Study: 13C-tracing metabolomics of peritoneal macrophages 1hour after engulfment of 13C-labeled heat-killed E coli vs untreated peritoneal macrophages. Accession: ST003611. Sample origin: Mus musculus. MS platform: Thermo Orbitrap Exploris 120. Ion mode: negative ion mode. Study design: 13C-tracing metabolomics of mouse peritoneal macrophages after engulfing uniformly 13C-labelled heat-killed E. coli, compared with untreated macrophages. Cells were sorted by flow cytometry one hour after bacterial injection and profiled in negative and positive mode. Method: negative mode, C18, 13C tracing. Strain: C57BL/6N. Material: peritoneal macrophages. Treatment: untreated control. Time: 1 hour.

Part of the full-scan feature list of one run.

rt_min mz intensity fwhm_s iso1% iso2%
0.60 444.976 2.2e5 2 - -
0.60 501.047 1.3e5 1 - -
0.60 521.033 1.2e5 1 - -
0.60 474.009 1.1e5 1 - -
0.60 403.917 8.5e4 1 - -
0.61 499.051 6.8e5 1 - -
0.61 74.025 4.5e5 2 - -
0.61 612.136 4.4e5 1 - -
0.61 662.102 4.0e5 1 - -
0.61 336.060 3.6e5 1 - -
0.61 585.098 3.0e5 1 - -
0.61 125.007 2.4e5 1 - -
0.61 242.080 2.2e5 3 - -
0.61 624.066 2.2e5 1 - -
0.61 223.933 1.7e5 2 - -
0.61 722.043 1.5e5 1 - -
0.61 381.110 1.4e5 1 - -
0.61 411.004 1.3e5 2 - -
0.61 125.005 1.1e5 2 - -
0.61 749.081 1.1e5 1 - -
0.61 281.997 8.8e4 2 - -
0.61 115.051 8.7e4 3 - -
0.61 83.025 4.9e5 4 - -
0.61 384.088 4.2e5 1 - -
0.61 475.190 3.9e5 1 - -
0.61 217.048 3.8e5 1 - -
0.61 118.051 2.8e5 2 - -
0.61 79.957 2.2e5 1 - -
0.61 235.076 2.0e5 1 - -
0.61 126.905 1.9e5 15 - -
0.61 316.117 1.7e5 1 - -
0.61 460.083 1.5e5 1 - -
0.61 487.121 1.5e5 1 - -
0.61 238.088 1.4e5 1 - -
0.61 174.088 1.3e5 1 - -
0.61 225.062 1.2e5 2 - -
0.61 238.091 1.1e5 1 - -
0.61 337.017 1.1e5 1 - -
0.61 113.036 8.6e4 3 - -
0.62 235.974 9.9e5 4 7 -
0.62 181.072 8.9e5 1 - -
0.62 234.976 7.2e5 4 - -
0.62 417.155 7.0e5 1 14 -
0.62 88.040 6.8e5 1 - -
0.62 277.033 5.1e5 1 - -
0.62 278.981 3.4e5 1 - -
0.62 312.823 3.2e5 5 - -
0.62 119.035 2.5e5 2 - -
0.62 143.035 2.0e5 2 - -
0.62 194.049 2.0e5 1 - -
0.62 304.071 1.9e5 1 - -
0.62 219.045 1.5e5 1 - -
0.62 117.056 1.5e5 3 - -
0.62 220.119 1.3e5 1 - -
0.62 579.208 1.1e5 1 - -
0.62 131.035 9.8e4 1 - -
0.62 295.050 8.5e4 1 - -
0.62 285.989 4.7e5 4 8 -
0.62 401.130 2.7e5 1 - -
0.62 466.124 2.6e5 1 20 -
0.62 174.992 1.0e5 1 - -
0.62 213.908 9.1e4 3 - -
0.63 114.056 6.9e5 1 - -
0.63 341.109 4.0e5 2 - -
0.63 154.062 2.6e5 3 - -
0.63 85.029 9.3e5 1 - -
0.63 129.056 8.1e5 1 - -
0.63 173.046 6.4e5 1 - -
0.63 101.024 4.8e5 5 - -
0.63 97.066 3.0e5 1 - -
0.63 105.017 2.8e5 1 - -
0.64 359.171 1.0e6 1 - -
0.64 317.161 9.8e5 1 - -
0.64 389.182 9.4e5 1 - -
0.64 303.145 9.1e5 1 - -
0.64 201.077 9.0e5 1 - -
0.64 355.140 8.8e5 1 - -
0.64 297.134 8.5e5 1 - -
0.64 183.103 8.4e5 1 - -
0.64 116.072 8.2e5 1 - -
0.64 259.082 8.0e5 1 - -
0.64 247.119 7.5e5 1 - -
0.64 301.166 7.2e5 1 - -
0.64 145.087 7.1e5 1 - -
0.64 239.093 7.0e5 1 - -
0.64 137.036 6.9e5 1 - -
0.64 241.072 6.9e5 1 - -
0.64 289.093 6.7e5 2 - -
0.64 345.119 6.7e5 1 - -
0.64 227.129 6.5e5 1 - -
0.64 347.135 6.3e5 2 - -
0.64 371.135 6.3e5 2 - -
0.64 357.119 6.2e5 1 - -
0.64 341.161 6.1e5 1 - -
0.64 143.071 6.1e5 1 - -
0.64 261.098 6.0e5 1 - -
0.64 169.087 5.9e5 2 - -
0.64 173.082 5.6e5 1 - -
0.64 159.066 5.6e5 1 - -
0.64 157.051 5.6e5 1 - -
0.64 229.072 5.6e5 1 - -
0.64 121.030 5.5e5 1 - -
0.64 183.066 5.1e5 1 - -
0.64 153.092 5.1e5 1 - -
0.64 271.155 5.0e5 1 - -
0.64 313.166 4.6e5 1 - -
0.64 164.072 4.6e5 1 - -
0.64 145.051 4.5e5 1 - -
0.64 459.187 4.5e5 1 - -
0.64 217.119 4.5e5 1 - -
0.64 443.192 4.3e5 1 - -
0.64 316.148 4.3e5 1 - -
0.64 275.150 4.1e5 1 - -
0.64 315.181 4.0e5 1 - -
0.64 305.124 3.9e5 1 - -
0.64 383.171 3.8e5 1 - -
0.64 167.071 3.8e5 1 - -
0.64 245.067 3.6e5 2 - -
0.64 233.103 3.5e5 1 - -
0.64 151.026 3.5e5 1 - -
0.64 369.119 3.5e5 1 - -
0.64 219.087 3.4e5 1 - -
0.64 247.082 3.2e5 1 - -
0.64 405.213 3.2e5 1 - -
0.64 101.061 3.1e5 1 - -
0.64 111.009 3.0e5 2 - -
0.64 189.077 3.0e5 1 - -
0.64 155.071 2.9e5 1 - -
0.64 217.072 2.8e5 1 - -
0.64 99.045 2.6e5 4 - -
0.64 87.045 2.5e5 2 - -
0.64 131.071 2.5e5 1 - -
0.64 115.040 2.2e5 6 - -
0.64 113.061 2.2e5 1 - -
0.64 211.061 2.0e5 1 - -
0.64 165.019 1.7e5 1 - -
0.64 112.052 1.4e5 2 - -
0.64 425.145 1.4e5 1 - -
0.64 134.047 7.1e5 2 - -
0.64 243.009 5.6e5 1 - -
0.64 173.118 3.3e5 2 - -
0.64 212.090 2.9e5 1 - -
0.64 115.076 1.9e5 29 - -
0.64 164.000 1.8e5 2 - -
0.64 221.121 1.5e5 2 - -
0.65 178.973 9.3e5 3 - -
0.65 159.939 7.0e5 1 - -
0.65 129.019 6.0e5 3 - -
0.65 206.010 4.7e5 2 - -
0.65 205.035 4.5e5 2 - -
0.65 304.940 4.2e5 2 - -
0.65 210.983 4.1e5 1 - -
0.65 161.936 3.4e5 2 - -
0.65 344.932 2.6e5 2 - -
0.65 410.904 1.5e5 1 - -
0.65 130.944 9.9e5 4 - -
0.65 116.972 9.7e5 4 - -
0.65 282.958 9.6e5 4 - -
0.65 364.961 6.5e5 3 - -
0.65 260.976 5.9e5 2 - -
0.65 142.999 5.6e5 1 - -
0.65 112.988 5.3e5 5 - -
0.65 233.030 3.0e5 2 - -
0.65 320.971 2.0e5 2 - -
0.65 432.931 1.7e5 5 - -
0.65 514.934 1.7e5 5 - -
0.65 145.014 1.6e5 2 - -
0.65 260.994 8.9e4 3 - -
0.65 239.078 5.7e5 3 - -
0.65 71.014 4.4e5 3 - -
0.65 408.969 4.4e5 4 - -
0.65 446.964 4.2e5 3 - -
0.65 118.970 3.6e5 2 - -
0.65 508.938 2.0e5 2 - -
0.65 590.941 1.9e5 2 - -
0.65 268.942 1.5e5 4 - -
0.65 350.945 1.4e5 1 - -
0.66 209.004 8.5e5 4 - -
0.66 385.008 8.2e5 3 - -
0.66 112.986 6.1e5 6 - -
0.66 600.971 3.9e5 3 - -
0.66 584.939 3.4e5 4 - -
0.66 467.011 2.9e5 3 - -
0.66 558.961 2.7e5 2 - -
0.66 528.967 2.5e5 2 - -
0.66 204.124 2.4e5 2 - -
0.66 615.989 2.3e5 3 - -
0.66 810.883 2.2e5 4 - -
0.66 623.922 2.0e5 2 - -
0.66 624.932 1.8e5 4 - -
0.66 608.900 1.8e5 3 - -
0.66 572.890 1.6e5 4 - -
0.66 772.906 1.5e5 3 - -
0.66 630.981 1.3e5 2 - -
0.66 552.036 1.3e5 2 - -
0.66 432.948 1.0e5 1 - -
0.66 436.964 6.1e5 6 - -
0.66 577.949 5.1e5 2 - -
0.66 744.912 4.9e5 3 - -
0.66 490.973 4.1e5 3 - -
